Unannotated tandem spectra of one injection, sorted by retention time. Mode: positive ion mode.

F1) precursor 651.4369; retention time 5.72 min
**40-100%** 651.429
**10-40%** 329.164 649.354 209.071 331.215 189.099 221.111 177.106 221.135 351.198 177.939 541.379 561.142 538.305 179.109 193.126 139.076 339.263

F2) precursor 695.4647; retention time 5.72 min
**40-100%** 693.388 693.450 209.085 208.102 358.158 199.166 417.267 685.195 557.246 442.353 624.415 662.580 211.130 322.122 143.106 338.992 371.173 195.120

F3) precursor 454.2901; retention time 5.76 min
**40-100%** 255.234 451.376
**10-40%** 144.060 383.184 89.957 277.215 214.128 362.684 164.125 341.165 313.160 396.286 241.036 367.196 209.076 334.992 429.193 260.167

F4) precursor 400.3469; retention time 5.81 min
**40-100%** 400.343
**10-40%** 281.249 398.326
**0-10%** 282.277 282.250 241.150 174.216 121.009 226.829 243.036 306.874 398.253 176.030 95.087 330.162 332.117 369.159 341.198

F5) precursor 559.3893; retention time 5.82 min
**40-100%** 420.742 379.276 287.201 371.288 383.122 121.022 282.341 544.746 245.069 426.254 303.672 115.108 451.257 556.499 541.296 261.227 527.692 555.682

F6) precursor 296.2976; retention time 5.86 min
**40-100%** 296.297
**10-40%** 161.140 294.253 294.202
**0-10%** 142.984 219.163 78.990 277.216 141.132 249.217 160.140 219.213 227.069 239.158 279.234 127.072 257.255 175.105

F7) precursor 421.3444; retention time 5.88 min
**40-100%** 421.339
**10-40%** 419.281
**0-10%** 296.295 419.231 230.175 375.711 339.165 130.133 231.199 380.273 347.220 273.149 123.016 326.175 373.193 126.049 255.871 310.262

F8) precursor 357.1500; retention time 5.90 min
**40-100%** 357.145
**10-40%** 355.147 296.297 338.340 314.186 355.370 109.091 327.697 313.194 128.147 321.277 161.136 297.292 266.168 228.180
**0-10%** 132.088 166.169 227.946

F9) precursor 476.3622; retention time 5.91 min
**40-100%** 410.163 387.143 428.176 261.189 476.356 393.165 351.134 222.969 258.989 109.098 283.257 215.131 298.163 352.323 335.218 357.259 393.214
**10-40%** 318.243

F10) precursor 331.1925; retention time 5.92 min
**40-100%** 331.188
**10-40%** 253.215 289.151
**0-10%** 282.295 315.203 313.185 293.174 290.163 295.228 109.100 307.157 314.083 291.133 133.098 239.223 259.173 304.363 302.152

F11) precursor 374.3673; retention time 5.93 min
**40-100%** 253.215 372.258 335.170 312.327 351.172 132.051 371.370 341.242
**10-40%** 239.176 372.371 268.263 213.240 371.246 312.252 314.225 318.252 333.175 255.232

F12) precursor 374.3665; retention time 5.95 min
**40-100%** 253.215 254.218 335.161 86.910 115.059 372.294 333.165 131.074 299.236 308.963 98.016 372.159
**10-40%** 203.054 274.120 314.331 312.324 102.957 255.224

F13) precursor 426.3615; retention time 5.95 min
**40-100%** 426.355
**10-40%** 307.263 388.752 308.312 373.743 117.103 133.098 118.082 278.048 120.100 348.979 227.102 232.135 163.110 391.239 113.072 369.148 392.149

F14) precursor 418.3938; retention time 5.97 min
**40-100%** 418.388
**10-40%** 356.353 416.275 141.092 300.231 149.021 398.698 146.116 339.139 333.813 176.036 211.174 312.330 121.066 143.082 194.007 205.096 416.215

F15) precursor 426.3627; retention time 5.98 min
**40-100%** 426.359 424.346 307.257
**10-40%** 308.291 413.188 278.718 365.144 131.081 407.271 423.281 367.986 227.057 309.296 311.198 333.679 405.149 253.150 325.140

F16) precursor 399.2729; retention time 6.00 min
**40-100%** 296.294
**10-40%** 357.146 358.153 297.309 397.301 354.147 397.329 347.079 224.146 253.090 296.334 367.677 255.260 275.198 305.144 396.345 203.086 222.220

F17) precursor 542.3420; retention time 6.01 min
**40-100%** 510.001 542.345 339.186 509.318 206.786 465.341 168.108 475.228 480.461 500.981 513.774 251.090 111.045 95.009 243.113 371.104 476.791 539.378

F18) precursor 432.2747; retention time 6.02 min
**40-100%** 430.286 269.183 317.344 429.783 418.838 351.143 113.093 371.173 421.784 243.169 329.183 389.199 313.668 369.989 375.194 387.164 405.149 216.121

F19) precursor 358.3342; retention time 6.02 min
**40-100%** 338.351 356.310 269.247 124.089 296.302 309.270 288.132 340.305 356.154 356.371 239.176 297.249 258.952 259.814 263.859 190.094 265.250 270.240

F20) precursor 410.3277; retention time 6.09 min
**40-100%** 410.323
**10-40%** 227.252 99.057 402.223 408.203 309.302 403.209 227.054 364.300 392.283 350.312 308.291 310.963 393.303 311.219 198.089 331.005 159.018

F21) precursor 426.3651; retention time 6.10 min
**40-100%** 322.310
**10-40%** 323.317 376.186 386.722 101.938 406.240 284.190 385.244 143.108 365.141 424.268 121.096 346.893 424.371 424.830
**0-10%** 137.062 317.220 162.138

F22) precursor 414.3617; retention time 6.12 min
**40-100%** 414.357
**10-40%** 295.263 412.317 324.326 281.249 335.207 87.928 291.194 389.144 311.321 371.346 358.188 412.367 325.191 358.158 381.717 242.909 371.162

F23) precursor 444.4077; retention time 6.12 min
**40-100%** 444.406 283.260 353.301 95.089 399.175 172.126
**10-40%** 246.179 382.371 289.912 241.735 102.094 317.085 339.362 289.143 292.203 389.117 442.379 218.886

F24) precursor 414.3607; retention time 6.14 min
**40-100%** 414.356
**10-40%** 295.262 371.157 366.332 371.304 185.033 305.172 256.250 364.111 372.186 161.098 341.224 135.043 283.208 348.199 396.278 212.117 305.962

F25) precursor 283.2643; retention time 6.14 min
**40-100%** 283.265 205.030 281.166 166.125 93.073 239.149 123.113 181.190 227.919
**10-40%** 169.129 256.269 191.176 227.114 222.193 221.114 175.150 281.119
**0-10%** 147.078

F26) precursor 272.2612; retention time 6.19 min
**40-100%** 270.312 266.214 100.934 128.946 142.122 175.150 135.001 158.953 254.263 206.092 240.132 256.231 219.217 215.134 255.232
**10-40%** 239.180

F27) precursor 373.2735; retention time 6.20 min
**40-100%** 373.272
**10-40%** 310.310 297.239
**0-10%** 309.197 355.178 275.262 124.990 239.241 308.043 312.221 354.267 235.156 330.263 163.074 228.129 107.071 366.210 371.211

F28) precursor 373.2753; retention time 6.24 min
**40-100%** 373.270 371.166 371.363 310.307 283.263 284.268
**10-40%** 371.265 355.688 169.028 316.182 285.265 165.016 95.079 311.303 207.173 147.114 216.013 370.322

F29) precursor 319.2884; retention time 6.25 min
**40-100%** 317.209 151.094
**10-40%** 133.090 257.140 304.238 99.116 167.106 169.015 199.146 160.987 299.139 141.160 107.064 134.023 301.281 100.012 305.196 317.259

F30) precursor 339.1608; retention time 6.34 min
**40-100%** 339.157
**10-40%** 142.938 157.084 217.021 133.098 222.977 139.872 207.182
**0-10%** 179.037 337.200 336.217 337.313 324.323 180.021 314.696

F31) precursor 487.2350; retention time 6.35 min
**40-100%** 487.230
**10-40%** 222.972 365.147 453.298 383.157 142.938 174.955 407.171 327.139 162.064 166.081 406.176 223.001 188.170 240.983 466.295 484.321 274.192

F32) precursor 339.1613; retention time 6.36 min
**40-100%** 339.159
**10-40%** 258.994 142.938 268.218 122.914 324.323 300.149 219.116 207.147 273.188 135.115 245.228 249.221 337.265 145.101 240.786 298.273 295.167

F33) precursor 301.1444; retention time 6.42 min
**40-100%** 301.141
**10-40%** 245.081 246.086
**0-10%** 237.999 299.342 143.106 225.883 243.203 298.280 139.111 121.011 258.250 286.153 240.900 261.144 281.049 202.990 257.248

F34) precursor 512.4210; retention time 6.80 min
**40-100%** 495.388 451.362 512.415
**10-40%** 133.087 496.390 265.151 221.138 327.232 301.272 497.380 219.122 327.199 163.112 494.366 155.100 177.111 328.245 407.338

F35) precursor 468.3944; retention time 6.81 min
**40-100%** 451.362 452.362
**10-40%** 407.335 283.171 468.388 177.114 133.083 301.272 385.178 363.309 258.256 243.163 365.156 155.095 424.227 146.088 211.096 267.169

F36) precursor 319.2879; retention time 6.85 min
**40-100%** 151.096
**10-40%** 197.135 133.085 213.220 127.003 201.159 277.209 113.131 317.216 299.260

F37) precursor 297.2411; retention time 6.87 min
**40-100%** 297.239
**10-40%** 104.054 295.216 221.929
**0-10%** 161.128 217.968 295.167 261.218 135.043 209.192 239.229 147.119 151.109 155.141 169.995 295.246 291.208 245.113

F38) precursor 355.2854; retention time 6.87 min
**40-100%** 355.282
**10-40%** 313.298
**0-10%** 353.262 113.081 331.313 83.103 240.804 254.177 353.181 297.236 348.136 353.234 309.103 340.348 296.279 310.237 219.022 245.153

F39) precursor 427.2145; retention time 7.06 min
**40-100%** 427.209
**0-10%** 142.937 425.283 425.208 129.917 223.161 311.296 345.246 337.240 151.097 312.305 323.070 183.100 309.285 337.287 102.131 311.230 408.376

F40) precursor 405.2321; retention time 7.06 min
**40-100%** 325.269
**10-40%** 326.269 313.275 325.316 378.203
**0-10%** 147.114 209.117 211.058 314.355 283.161 387.313 398.699 121.096 152.870 253.971 326.161 327.297 368.315

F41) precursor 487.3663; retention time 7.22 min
**40-100%** 487.361
**10-40%** 485.271 485.114 485.358 455.259
**0-10%** 245.156 106.864 151.094 458.767 485.327 280.832 187.137 375.183 111.079 419.286 112.046 444.343 472.534

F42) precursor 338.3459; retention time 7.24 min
**40-100%** 303.311 338.341 195.178 212.204 336.301 321.317 244.048
**10-40%** 304.307 267.257 298.314 128.109 236.240 336.655 89.910 114.126 251.245 143.032 223.167

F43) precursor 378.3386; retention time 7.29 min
**40-100%** 378.333
**10-40%** 376.325 212.010 296.190 79.911 177.006 322.866 311.191 235.070 303.776
**0-10%** 346.886 242.078 133.098 376.246 307.059 335.156 296.269 288.176

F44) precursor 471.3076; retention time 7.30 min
**40-100%** 391.342
**10-40%** 195.121 391.177 469.376 392.343 424.260 188.099 308.739 90.063 177.157 134.090 166.081 111.911 303.228 469.292 268.202 345.231 438.752

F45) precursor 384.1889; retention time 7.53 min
**40-100%** 384.191
**10-40%** 272.069 382.289 188.982 117.845 304.054 160.124 301.139
**0-10%** 368.311 381.282 294.173 151.109 271.189 338.348 134.120 324.022 279.913 351.927

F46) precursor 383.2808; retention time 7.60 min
**40-100%** 383.276
**10-40%** 381.296
**0-10%** 365.266 116.849 301.906 381.196 341.044 369.412 245.069 300.729 326.290 230.072 163.143 109.098 358.181 142.977 366.321 225.050

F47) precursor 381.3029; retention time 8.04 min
**40-100%** 309.253 339.245 185.011 162.067 338.348 310.988 186.228 378.331 379.171 169.119 271.231 150.982 276.034 366.316 379.377 379.213 376.776 155.019

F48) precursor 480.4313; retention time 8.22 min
**40-100%** 463.398
**10-40%** 464.412 398.332 419.364 133.086 239.150 397.332 297.249 339.241 254.237 144.079 433.358 169.194 195.117 157.099 137.102 177.112 477.787

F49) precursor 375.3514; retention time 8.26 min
**40-100%** 375.350 151.097 373.267
**10-40%** 105.066 113.982 133.087 152.094 373.166 173.013 158.823 270.868 330.712 127.149 135.008 116.095 259.911 303.114 199.012

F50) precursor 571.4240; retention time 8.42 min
**40-100%** 571.416 568.382
**10-40%** 568.890 569.401 569.312
**0-10%** 311.188 155.068 179.979 569.890 392.346 528.008 243.126 388.870 411.265 525.336 112.084 288.153 422.295

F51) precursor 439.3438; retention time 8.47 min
**40-100%** 439.342
**0-10%** 208.076 437.297 437.236 423.281 217.196 392.966 367.231 437.348 402.834 400.162 265.186 203.185 404.257 127.967 248.847 423.142 344.001

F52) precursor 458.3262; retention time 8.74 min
**40-100%** 323.968 109.100 265.202 455.338 283.094 260.058 414.269 456.375 185.889 211.171 389.180 441.153 330.972 400.353 334.184 456.315 228.896 456.464

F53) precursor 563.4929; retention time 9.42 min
**40-100%** 255.264 313.307 197.226
**10-40%** 233.175 301.269 264.200 561.395 278.719 127.147 561.428 447.365 139.146 371.350 560.900 561.378 471.311 544.362 301.160

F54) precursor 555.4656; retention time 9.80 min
**40-100%** 555.460
**10-40%** 552.890 552.399 553.445 552.361
**0-10%** 553.895 553.392 304.950 108.088 553.945 362.916 145.963 298.352 301.274 523.364 92.866 270.980 509.889

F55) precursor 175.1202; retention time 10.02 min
**40-100%** 173.074
**10-40%** 158.119 159.089 159.126

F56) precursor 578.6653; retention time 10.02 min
**40-100%** 578.660
**10-40%** 326.381 273.214 548.324 200.951 352.083 540.375 307.241 575.362 510.846 576.038 315.002 327.380 407.179 575.407 575.504 297.342 298.349

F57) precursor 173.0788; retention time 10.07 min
**40-100%** 173.078
**10-40%** 159.084 118.067 156.061

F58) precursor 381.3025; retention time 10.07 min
**40-100%** 381.303
**10-40%** 242.925 379.197 128.953 201.120 174.937 226.953 107.011 316.007 321.110 180.000

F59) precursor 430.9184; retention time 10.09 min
**40-100%** 226.951
**10-40%** 160.967 199.074 227.946 158.959 376.329 294.938 387.267 255.974 325.210 362.943 311.294
**0-10%** 429.317 297.182

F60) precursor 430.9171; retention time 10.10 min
**40-100%** 226.952
**10-40%** 158.962 311.297 225.821 397.226 399.434
**0-10%** 365.080 365.126 420.669 312.306 387.259 429.386 429.307 267.043 228.030 429.173 429.268 265.958

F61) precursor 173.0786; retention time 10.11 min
**40-100%** 173.077 148.979
**10-40%** 145.085 160.112

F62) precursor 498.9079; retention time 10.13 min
**40-100%** 226.953
**10-40%** 464.341 479.052 497.325 135.011 468.303 158.963 253.038 496.327 497.192 150.018 363.919 448.311 269.995 366.022 362.928
**0-10%** 345.148 370.179

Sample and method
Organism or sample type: Homo sapiens
Mass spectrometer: maXis
Study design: Skin swabs from many body sites of two healthy volunteers were analysed by LC-MS/MS to map the molecular composition of the skin surface in 3D. Beauty products used by the subjects and blanks are also included.
Extract: ethanol-water (1:1)
Method: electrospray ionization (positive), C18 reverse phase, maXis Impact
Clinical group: healthy
Material: skin swab
Project: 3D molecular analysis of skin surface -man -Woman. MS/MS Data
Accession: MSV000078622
